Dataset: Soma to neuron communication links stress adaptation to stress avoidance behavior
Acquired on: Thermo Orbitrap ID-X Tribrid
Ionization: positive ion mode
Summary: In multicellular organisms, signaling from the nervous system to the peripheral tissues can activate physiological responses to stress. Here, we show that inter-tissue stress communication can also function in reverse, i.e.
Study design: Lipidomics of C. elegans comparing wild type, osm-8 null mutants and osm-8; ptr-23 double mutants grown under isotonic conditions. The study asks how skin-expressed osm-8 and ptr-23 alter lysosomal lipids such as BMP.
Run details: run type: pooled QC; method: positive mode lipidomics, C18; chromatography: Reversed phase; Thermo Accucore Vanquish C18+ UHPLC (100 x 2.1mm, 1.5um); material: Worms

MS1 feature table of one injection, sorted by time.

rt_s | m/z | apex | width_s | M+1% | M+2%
404 | 364.2328 | 4.0e5 | 33 | - | -
404 | 840.5746 | 3.0e5 | 9 | 56 | -
404 | 413.2659 | 2.8e5 | 20 | - | -
405 | 786.5638 | 1.2e6 | 9 | 45 | 13
405 | 822.5636 | 8.2e5 | 11 | 47 | -
405 | 820.5481 | 7.1e5 | 9 | 49 | -
405 | 829.5828 | 5.1e5 | 8 | - | -
405 | 346.2222 | 4.8e5 | 37 | - | -
405 | 302.1960 | 2.6e5 | 61 | - | -
405 | 306.1909 | 2.6e5 | 24 | - | -
405 | 348.2379 | 2.4e5 | 21 | - | -
405 | 464.2850 | 2.4e5 | 21 | - | -
405 | 774.5279 | 2.0e5 | 12 | - | -
405 | 843.5813 | 1.8e5 | 8 | - | -
405 | 432.2589 | 1.7e5 | 21 | - | -
407 | 717.4614 | 1.9e5 | 6 | - | -
407 | 460.2902 | 1.7e5 | 33 | - | -
407 | 478.3888 | 1.7e5 | 23 | - | -
407 | 828.5717 | 1.5e5 | 11 | - | -
407 | 450.2695 | 1.5e5 | 23 | - | -
408 | 726.5065 | 1.5e6 | 11 | 49 | 12
408 | 448.2902 | 3.3e5 | 23 | 25 | -
408 | 612.1631 | 2.9e5 | 12 | 45 | 38
408 | 488.3943 | 2.3e5 | 18 | - | -
408 | 717.2105 | 1.8e5 | 8 | 52 | -
408 | 358.2222 | 1.6e5 | 81 | - | -
408 | 416.2640 | 1.6e5 | 35 | - | -
408 | 465.3181 | 1.5e5 | 15 | - | -
410 | 808.5474 | 2.3e5 | 15 | 46 | -
410 | 374.2535 | 2.2e5 | 20 | - | -
410 | 352.2328 | 2.1e5 | 20 | - | -
410 | 446.2745 | 1.9e5 | 23 | - | -
410 | 955.6103 | 1.5e5 | 8 | 166 | -
411 | 812.5218 | 1.7e6 | 11 | 56 | -
411 | 714.5064 | 8.1e5 | 24 | 48 | 15
411 | 830.5895 | 7.9e5 | 14 | 51 | -
411 | 834.5038 | 2.0e5 | 9 | 66 | -
411 | 378.2484 | 1.7e5 | 21 | - | -
411 | 870.5754 | 1.6e5 | 6 | - | -
411 | 796.5121 | 1.5e5 | 18 | - | -
413 | 836.5193 | 5.7e5 | 9 | 52 | -
413 | 436.3418 | 5.6e5 | 21 | 30 | -
413 | 774.5053 | 4.7e5 | 9 | 53 | -
413 | 384.3834 | 3.3e5 | 17 | 28 | -
413 | 872.5901 | 2.4e5 | 6 | - | -
413 | 432.2953 | 2.1e5 | 35 | - | -
413 | 756.5163 | 1.5e5 | 8 | - | -
413 | 304.2116 | 1.4e5 | 18 | - | -
413 | 294.1909 | 1.4e5 | 20 | - | -
415 | 408.2589 | 3.3e5 | 21 | - | -
415 | 842.5901 | 2.6e5 | 11 | 58 | -
415 | 776.2319 | 2.6e5 | 12 | 67 | 50
415 | 255.1589 | 2.0e5 | 78 | - | -
416 | 446.3627 | 2.0e5 | 8 | - | -
416 | 300.1804 | 1.8e5 | 35 | - | -
416 | 552.1964 | 1.5e5 | 8 | - | -
418 | 778.5584 | 1.6e5 | 8 | - | -
418 | 492.2800 | 1.6e5 | 79 | - | -
419 | 762.5641 | 1.9e5 | 9 | 45 | -
419 | 376.1964 | 1.7e5 | 59 | - | -
422 | 814.0294 | 3.2e5 | 9 | - | -
422 | 825.0213 | 2.1e5 | 11 | - | -
422 | 1214.2944 | 1.8e5 | 8 | 130 | -
422 | 1225.7876 | 1.8e5 | 8 | 41 | -
422 | 889.6418 | 1.7e5 | 15 | 60 | -
422 | 903.6576 | 1.6e5 | 9 | 67 | -
422 | 920.6558 | 1.6e5 | 8 | - | -
422 | 301.1644 | 1.5e5 | 164 | - | -
422 | 664.4905 | 1.4e5 | 8 | - | -
424 | 702.5063 | 1.2e6 | 9 | 39 | 13
424 | 1241.9399 | 1.1e6 | 6 | 79 | 33
424 | 802.5866 | 8.0e5 | 9 | 49 | -
424 | 840.4928 | 2.9e5 | 12 | 59 | -
424 | 802.6005 | 2.6e5 | 11 | - | -
424 | 798.5273 | 2.5e5 | 8 | 56 | -
424 | 906.5221 | 1.6e5 | 12 | - | -
425 | 956.6137 | 1.5e5 | 11 | - | -
425 | 717.7115 | 1.5e5 | 8 | - | -
427 | 812.5794 | 2.5e5 | 17 | 66 | -
428 | 404.2640 | 3.7e5 | 38 | - | -
428 | 780.5170 | 2.7e5 | 8 | 51 | -
428 | 758.5324 | 2.6e5 | 18 | 62 | -
428 | 418.2797 | 1.7e5 | 33 | - | -
428 | 674.9236 | 1.5e5 | 17 | - | -
430 | 812.5196 | 7.8e5 | 11 | - | -
430 | 466.4252 | 2.6e5 | 8 | - | -
430 | 774.5644 | 1.8e5 | 9 | 59 | -
430 | 899.2278 | 1.7e5 | 6 | 114 | -
430 | 832.6045 | 1.7e5 | 23 | - | -
430 | 446.3109 | 1.6e5 | 14 | - | -
431 | 750.5066 | 4.5e5 | 9 | 32 | -
431 | 848.5913 | 3.2e5 | 12 | 58 | -
431 | 620.4914 | 1.7e5 | 6 | - | -
433 | 427.3779 | 2.0e5 | 8 | - | -
434 | 816.5535 | 6.5e5 | 9 | 45 | -
434 | 851.0353 | 2.5e5 | 11 | - | -
436 | 800.5798 | 1.2e6 | 11 | 57 | -
436 | 828.5940 | 1.1e6 | 9 | 40 | -
436 | 839.5422 | 4.1e5 | 9 | 93 | -
436 | 828.4720 | 2.5e5 | 8 | 49 | -
436 | 915.6592 | 2.5e5 | 12 | 79 | -
436 | 322.1858 | 2.1e5 | 81 | - | -
437 | 1253.3178 | 2.8e5 | 8 | 142 | -
437 | 945.6694 | 2.7e5 | 11 | 42 | -
437 | 929.6748 | 2.1e5 | 11 | 55 | -
437 | 825.5829 | 1.8e5 | 20 | - | -
439 | 828.5116 | 5.7e5 | 14 | 53 | -
439 | 828.4864 | 3.5e5 | 11 | 51 | -
439 | 866.5098 | 3.4e5 | 14 | 52 | -
439 | 762.5625 | 1.5e5 | 14 | - | -
439 | 932.5394 | 1.5e5 | 12 | - | -
440 | 788.5220 | 1.1e6 | 8 | 48 | -
440 | 414.4303 | 7.2e5 | 9 | 27 | -
440 | 484.4357 | 6.4e5 | 8 | 41 | -
440 | 361.3827 | 6.2e5 | 8 | 27 | -
440 | 584.4518 | 4.8e5 | 8 | 56 | -
440 | 830.5870 | 2.4e5 | 6 | - | -
440 | 440.4460 | 1.9e5 | 9 | - | -
442 | 419.3857 | 1.1e6 | 6 | 27 | -
442 | 371.3055 | 8.4e5 | 12 | 25 | -
442 | 442.4616 | 6.3e5 | 8 | 41 | -
442 | 874.5432 | 2.6e5 | 6 | - | -
443 | 763.5072 | 1.7e5 | 17 | - | -
443 | 478.3888 | 1.7e5 | 17 | - | -
445 | 399.3830 | 8.4e5 | 8 | 27 | -
445 | 418.2434 | 2.8e5 | 129 | - | -
445 | 883.5323 | 2.7e5 | 8 | - | -
445 | 888.5168 | 2.5e5 | 9 | 68 | -
445 | 905.5143 | 2.0e5 | 6 | 54 | -
445 | 928.5906 | 1.6e5 | 6 | - | -
445 | 623.5031 | 1.5e5 | 6 | - | -
447 | 774.5039 | 1.5e6 | 9 | 51 | 14
447 | 702.5064 | 9.2e5 | 9 | 45 | -
447 | 810.5760 | 6.4e5 | 8 | 57 | -
447 | 690.5065 | 3.9e5 | 12 | 44 | -
447 | 760.5479 | 2.7e5 | 9 | 48 | -
447 | 916.5478 | 2.1e5 | 8 | - | -
447 | 434.2746 | 1.9e5 | 18 | - | -
447 | 856.6056 | 1.8e5 | 9 | - | -
447 | 422.2746 | 1.7e5 | 14 | - | -
447 | 406.2796 | 1.5e5 | 18 | - | -
447 | 929.5431 | 1.4e5 | 6 | - | -
448 | 408.2589 | 3.4e5 | 14 | - | -
448 | 413.2659 | 2.8e5 | 18 | - | -
448 | 462.3059 | 1.9e5 | 17 | - | -
448 | 462.2696 | 1.7e5 | 41 | - | -
448 | 397.3211 | 1.6e5 | 9 | - | -
448 | 448.2539 | 1.6e5 | 23 | - | -
450 | 436.3419 | 5.3e5 | 20 | 34 | -
450 | 350.2172 | 3.7e5 | 15 | - | -
450 | 390.2484 | 3.6e5 | 18 | 21 | -
450 | 366.3728 | 3.6e5 | 14 | 25 | -
450 | 360.2379 | 2.8e5 | 18 | - | -
450 | 352.2328 | 2.3e5 | 12 | - | -
450 | 816.6086 | 1.5e5 | 9 | 38 | -
453 | 800.5196 | 1.7e6 | 14 | 51 | 9
453 | 836.5912 | 8.5e5 | 14 | 51 | -
453 | 722.4751 | 5.0e5 | 8 | 46 | -
453 | 788.5793 | 3.5e5 | 11 | 45 | -
454 | 814.5376 | 6.1e5 | 12 | 60 | -
454 | 840.5739 | 2.1e5 | 9 | 49 | -
456 | 838.5349 | 3.0e5 | 14 | - | -
456 | 776.5224 | 2.7e5 | 12 | - | -
456 | 886.3992 | 2.0e5 | 8 | 66 | -
456 | 874.6065 | 1.8e5 | 11 | - | -
457 | 852.5738 | 5.1e5 | 9 | 63 | -
457 | 916.6621 | 1.6e5 | 11 | - | -
457 | 838.5955 | 1.6e5 | 21 | 43 | -
459 | 828.5940 | 7.4e5 | 8 | - | -
459 | 828.5116 | 4.9e5 | 11 | 72 | -
459 | 839.5406 | 3.4e5 | 12 | 87 | -
459 | 828.4863 | 3.2e5 | 9 | - | -
459 | 815.0382 | 2.3e5 | 6 | 157 | -
459 | 1228.8118 | 1.9e5 | 8 | 83 | -
459 | 851.0356 | 1.7e5 | 9 | - | -
459 | 1253.8199 | 1.4e5 | 6 | 120 | -
460 | 866.5101 | 2.1e5 | 12 | 59 | -
460 | 678.5064 | 1.8e5 | 9 | 64 | -
460 | 945.6690 | 1.5e5 | 9 | 83 | -
462 | 758.5327 | 2.1e5 | 14 | 51 | -
463 | 760.5484 | 2.8e5 | 8 | 49 | -
463 | 1480.9859 | 1.5e5 | 6 | 88 | -
465 | 738.5059 | 3.7e5 | 18 | - | -
465 | 408.2590 | 3.0e5 | 14 | - | -
465 | 1017.1268 | 2.1e5 | 8 | 66 | -
465 | 300.1804 | 2.0e5 | 17 | - | -
465 | 782.5321 | 1.5e5 | 8 | - | -
466 | 670.4676 | 1.2e6 | 9 | 51 | 11
466 | 698.4987 | 1.2e6 | 8 | 45 | 13
466 | 436.3419 | 5.2e5 | 14 | - | -
466 | 413.2660 | 2.5e5 | 14 | - | -
466 | 374.2535 | 2.2e5 | 18 | - | -
466 | 352.2328 | 2.1e5 | 12 | - | -
466 | 464.2852 | 2.1e5 | 14 | - | -
466 | 476.2851 | 1.9e5 | 35 | 24 | -
466 | 1456.9879 | 1.9e5 | 6 | 98 | -
466 | 808.4876 | 1.8e5 | 8 | - | -
466 | 378.2484 | 1.6e5 | 18 | - | -
466 | 814.5946 | 1.6e5 | 12 | - | -
466 | 406.2797 | 1.5e5 | 15 | - | -
468 | 854.5687 | 8.5e5 | 9 | 60 | 22
468 | 711.4942 | 6.3e5 | 8 | 49 | -
468 | 776.5198 | 3.1e5 | 12 | 46 | -
468 | 736.4912 | 2.8e5 | 9 | 37 | -
468 | 334.2223 | 2.7e5 | 15 | - | -
468 | 332.2066 | 2.6e5 | 17 | - | -
468 | 432.2954 | 2.2e5 | 14 | - | -
468 | 388.2693 | 2.1e5 | 14 | - | -
468 | 740.5454 | 1.6e5 | 6 | 50 | -
468 | 330.2274 | 1.5e5 | 15 | - | -
469 | 690.5064 | 5.7e5 | 12 | 40 | -
469 | 812.5432 | 4.4e5 | 8 | 50 | -
469 | 344.2429 | 1.5e5 | 20 | - | -
472 | 836.5785 | 2.9e5 | 12 | 61 | -
472 | 834.5631 | 2.7e5 | 9 | 63 | -
472 | 724.5143 | 2.5e5 | 8 | 39 | 49
474 | 764.5229 | 3.3e5 | 12 | 48 | -
474 | 739.5101 | 2.0e5 | 18 | - | -
474 | 750.5032 | 1.5e5 | 11 | - | -
475 | 710.4754 | 1.2e6 | 9 | 40 | 11
475 | 696.4832 | 5.8e5 | 9 | 46 | 37
475 | 814.5362 | 4.6e5 | 12 | - | -
475 | 827.0382 | 2.6e5 | 8 | - | -
475 | 1483.0029 | 2.5e5 | 8 | 110 | 43
475 | 804.4616 | 1.9e5 | 12 | - | -
477 | 815.5416 | 7.0e5 | 9 | 55 | -
477 | 1217.3167 | 2.6e5 | 8 | 164 | -
477 | 707.5689 | 2.3e5 | 8 | 52 | -
477 | 905.6728 | 2.1e5 | 12 | - | -
479 | 804.5148 | 1.2e6 | 14 | 45 | 11
479 | 842.5098 | 2.4e5 | 14 | 54 | -
479 | 908.5393 | 1.5e5 | 14 | 57 | -
480 | 891.6561 | 2.2e5 | 14 | 76 | -
480 | 1198.3104 | 1.9e5 | 9 | 167 | -
480 | 888.6229 | 1.6e5 | 11 | 87 | -
482 | 804.5032 | 1.3e6 | 14 | 51 | 10
482 | 804.5926 | 9.4e5 | 15 | 46 | -
482 | 804.6158 | 4.3e5 | 12 | - | -
482 | 804.4755 | 2.6e5 | 12 | - | -
482 | 921.6679 | 1.7e5 | 15 | 91 | -
483 | 766.5007 | 5.1e5 | 11 | 48 | -
483 | 852.5520 | 3.8e5 | 12 | 58 | -
485 | 796.5356 | 3.4e5 | 8 | 77 | -
485 | 1482.0518 | 3.1e5 | 8 | 95 | 52
485 | 813.5369 | 2.3e5 | 8 | - | -
485 | 354.3729 | 2.1e5 | 8 | - | -
485 | 853.6436 | 2.1e5 | 11 | - | -
485 | 1179.3022 | 1.6e5 | 6 | 113 | -
486 | 824.5909 | 1.6e6 | 9 | 47 | 19
486 | 766.5742 | 7.5e5 | 6 | - | -
486 | 766.5969 | 2.4e5 | 8 | - | -
488 | 802.5959 | 3.0e5 | 15 | 57 | -
489 | 786.5065 | 7.1e5 | 8 | 54 | -
489 | 839.5543 | 6.5e5 | 9 | 36 | 11
489 | 736.4913 | 5.7e5 | 8 | 53 | -
489 | 812.5912 | 3.5e5 | 8 | 49 | -
491 | 776.5194 | 7.4e5 | 9 | 45 | -
491 | 705.5541 | 5.6e5 | 8 | 50 | -
491 | 388.2692 | 2.4e5 | 26 | - | -
491 | 686.4751 | 2.3e5 | 9 | 47 | -
491 | 360.2016 | 1.7e5 | 23 | - | -
492 | 413.2660 | 4.4e5 | 15 | - | -
492 | 836.5787 | 2.4e5 | 9 | 67 | -
494 | 678.5066 | 3.8e5 | 9 | 34 | -
494 | 336.2015 | 3.4e5 | 43 | - | -
494 | 393.4090 | 2.9e5 | 8 | - | -
494 | 439.4144 | 1.7e5 | 6 | - | -
494 | 430.4253 | 1.7e5 | 8 | - | -
495 | 435.3807 | 9.0e5 | 8 | 32 | -
495 | 395.3882 | 5.8e5 | 8 | 34 | -
495 | 436.3419 | 5.7e5 | 15 | 33 | -
495 | 888.5591 | 4.8e5 | 8 | 58 | -
495 | 796.5120 | 4.2e5 | 8 | 45 | -
495 | 272.1491 | 1.6e5 | 82 | - | -
497 | 802.5352 | 1.7e6 | 14 | 46 | -
497 | 823.6038 | 7.7e5 | 9 | 46 | -
497 | 724.4907 | 3.3e5 | 8 | 38 | -
497 | 288.2532 | 2.9e5 | 20 | - | -
497 | 730.5385 | 1.5e5 | 9 | - | -
498 | 765.5234 | 3.2e5 | 11 | - | -
498 | 364.2329 | 3.1e5 | 23 | - | -
498 | 390.2485 | 3.1e5 | 23 | 23 | -
498 | 404.2641 | 2.9e5 | 23 | 27 | -
498 | 448.2903 | 2.6e5 | 23 | - | -
498 | 408.2590 | 2.4e5 | 20 | - | -
498 | 436.2539 | 2.3e5 | 42 | - | -
498 | 374.2535 | 2.0e5 | 21 | - | -
498 | 478.3008 | 1.7e5 | 18 | - | -
500 | 350.2172 | 2.6e5 | 24 | - | -
500 | 334.2223 | 2.5e5 | 27 | - | -
500 | 718.6189 | 2.5e5 | 8 | 44 | -
500 | 392.2642 | 2.1e5 | 18 | - | -
500 | 674.4751 | 1.8e5 | 8 | - | -
500 | 290.1960 | 1.5e5 | 27 | - | -
500 | 797.5439 | 1.4e5 | 38 | - | -
501 | 812.5198 | 3.3e5 | 9 | 59 | -
501 | 848.5904 | 2.3e5 | 8 | - | -
501 | 446.2747 | 1.7e5 | 24 | - | -
501 | 352.2328 | 1.7e5 | 18 | - | -
503 | 824.5912 | 1.9e5 | 5 | 48 | -
504 | 818.5692 | 1.7e6 | 9 | 54 | 14
504 | 774.5039 | 1.6e5 | 11 | 42 | -
506 | 480.4771 | 3.3e5 | 8 | - | -
506 | 483.4194 | 2.1e5 | 8 | - | -
506 | 1256.3418 | 1.4e5 | 8 | - | -
507 | 411.4195 | 5.8e5 | 9 | 30 | -
507 | 686.4751 | 5.5e5 | 9 | 37 | -
507 | 814.5954 | 3.9e5 | 9 | 53 | -
507 | 830.6350 | 2.9e5 | 14 | - | -
507 | 447.3467 | 2.6e5 | 9 | 28 | -
507 | 841.5587 | 2.4e5 | 12 | 117 | -
507 | 283.1539 | 1.7e5 | 129 | - | -
507 | 934.5536 | 1.5e5 | 11 | - | -
509 | 917.6732 | 2.6e5 | 11 | 63 | -
509 | 868.5253 | 2.4e5 | 14 | 60 | -
509 | 1231.8343 | 2.0e5 | 8 | - | -
509 | 853.0525 | 1.7e5 | 12 | - | -
511 | 830.5018 | 3.3e5 | 12 | 53 | -
511 | 1256.8416 | 2.0e5 | 11 | 121 | -
511 | 851.2497 | 1.7e5 | 11 | 79 | 54
511 | 947.6848 | 1.6e5 | 14 | 60 | -
512 | 362.2975 | 2.4e5 | 6 | 39 | -
512 | 760.5486 | 2.0e5 | 18 | - | -
512 | 850.2498 | 1.6e5 | 12 | - | -
514 | 723.5878 | 9.9e5 | 9 | 43 | 11
514 | 1398.0192 | 9.7e5 | 6 | 98 | 43
514 | 783.5628 | 7.1e5 | 38 | - | -
514 | 686.1820 | 3.0e5 | 11 | 52 | 27
514 | 514.4827 | 2.5e5 | 8 | - | -
514 | 830.5276 | 2.3e5 | 17 | - | -
514 | 1484.0690 | 1.5e5 | 12 | 110 | 55
515 | 1360.0035 | 5.1e5 | 8 | 85 | 54
515 | 1348.0033 | 3.9e5 | 8 | 98 | 47
515 | 1309.9879 | 3.0e5 | 6 | 92 | -
517 | 800.5908 | 5.3e5 | 9 | 49 | -
517 | 434.2746 | 1.8e5 | 20 | - | -
517 | 836.5789 | 1.7e5 | 11 | - | -
518 | 914.5745 | 7.1e5 | 8 | 60 | 21
518 | 674.4751 | 2.9e5 | 14 | 50 | -
518 | 856.5847 | 1.8e5 | 9 | 65 | -
520 | 858.4817 | 5.0e5 | 11 | 64 | 26
520 | 436.3419 | 4.3e5 | 12 | - | -
520 | 776.5198 | 4.1e5 | 9 | - | -
520 | 886.5128 | 3.9e5 | 8 | 46 | 31
520 | 350.2171 | 2.7e5 | 15 | - | -
520 | 408.2589 | 2.3e5 | 14 | - | -
520 | 899.5084 | 1.9e5 | 9 | 78 | -
520 | 812.5912 | 1.9e5 | 8 | 55 | -
520 | 721.5846 | 1.8e5 | 11 | 67 | -
520 | 728.5220 | 1.6e5 | 12 | - | -
523 | 712.4908 | 1.1e6 | 9 | 44 | 10
523 | 838.6065 | 8.6e5 | 17 | 49 | 16
523 | 827.5543 | 5.4e5 | 8 | - | -
523 | 344.2065 | 2.1e5 | 14 | - | -
524 | 780.5058 | 1.8e5 | 33 | 55 | -
526 | 828.5510 | 1.6e6 | 11 | 59 | -
526 | 864.6212 | 9.6e5 | 9 | 50 | 14
526 | 462.1463 | 3.6e5 | 8 | 36 | 16
527 | 810.5530 | 2.3e5 | 6 | 90 | -
529 | 792.5915 | 8.2e5 | 12 | - | -
529 | 792.4904 | 3.5e5 | 15 | - | -
529 | 879.6581 | 2.6e5 | 12 | 75 | 32
529 | 817.5584 | 2.6e5 | 15 | - | -
529 | 792.6288 | 2.2e5 | 11 | - | -
529 | 1206.3252 | 1.6e5 | 8 | 190 | -
530 | 804.0455 | 3.9e5 | 9 | 33 | -
532 | 792.6011 | 1.2e6 | 9 | 41 | -
532 | 792.6147 | 5.9e5 | 8 | 34 | -
532 | 792.4769 | 2.9e5 | 9 | - | -
532 | 893.6717 | 2.1e5 | 14 | - | -
532 | 1199.3156 | 2.1e5 | 8 | 134 | -
533 | 1481.1046 | 1.9e5 | 8 | 118 | -
535 | 832.5754 | 1.6e6 | 11 | 21 | -
535 | 852.5508 | 5.1e5 | 8 | 50 | -
535 | 762.5635 | 2.5e5 | 9 | 50 | -
535 | 711.5411 | 1.5e5 | 6 | - | -
536 | 728.5219 | 2.8e5 | 11 | 39 | -
536 | 888.6222 | 2.4e5 | 8 | - | -
538 | 752.5197 | 9.3e5 | 9 | 43 | -
538 | 724.4907 | 5.9e5 | 9 | - | -
538 | 788.5906 | 4.5e5 | 8 | 48 | -
538 | 840.5505 | 3.3e5 | 11 | 49 | -
538 | 876.6218 | 2.1e5 | 11 | 58 | -
538 | 1460.0686 | 1.7e5 | 6 | 109 | -
538 | 388.2329 | 1.6e5 | 30 | - | -
539 | 390.2485 | 3.7e5 | 24 | 19 | -
539 | 420.2590 | 3.5e5 | 29 | 20 | -
539 | 413.2660 | 2.6e5 | 26 | - | -
539 | 332.2067 | 2.5e5 | 30 | - | -
539 | 388.2692 | 2.0e5 | 26 | - | -
539 | 422.2747 | 1.6e5 | 26 | - | -
541 | 406.2434 | 3.9e5 | 27 | 24 | -
541 | 404.2641 | 3.2e5 | 29 | - | -
541 | 448.2903 | 3.0e5 | 26 | - | -
541 | 302.1961 | 2.8e5 | 27 | - | -
541 | 392.2642 | 2.2e5 | 26 | - | -
541 | 464.2852 | 2.1e5 | 26 | - | -
541 | 352.2329 | 1.8e5 | 26 | - | -
541 | 721.5850 | 1.7e5 | 8 | 32 | -
541 | 654.5300 | 1.7e5 | 6 | - | -
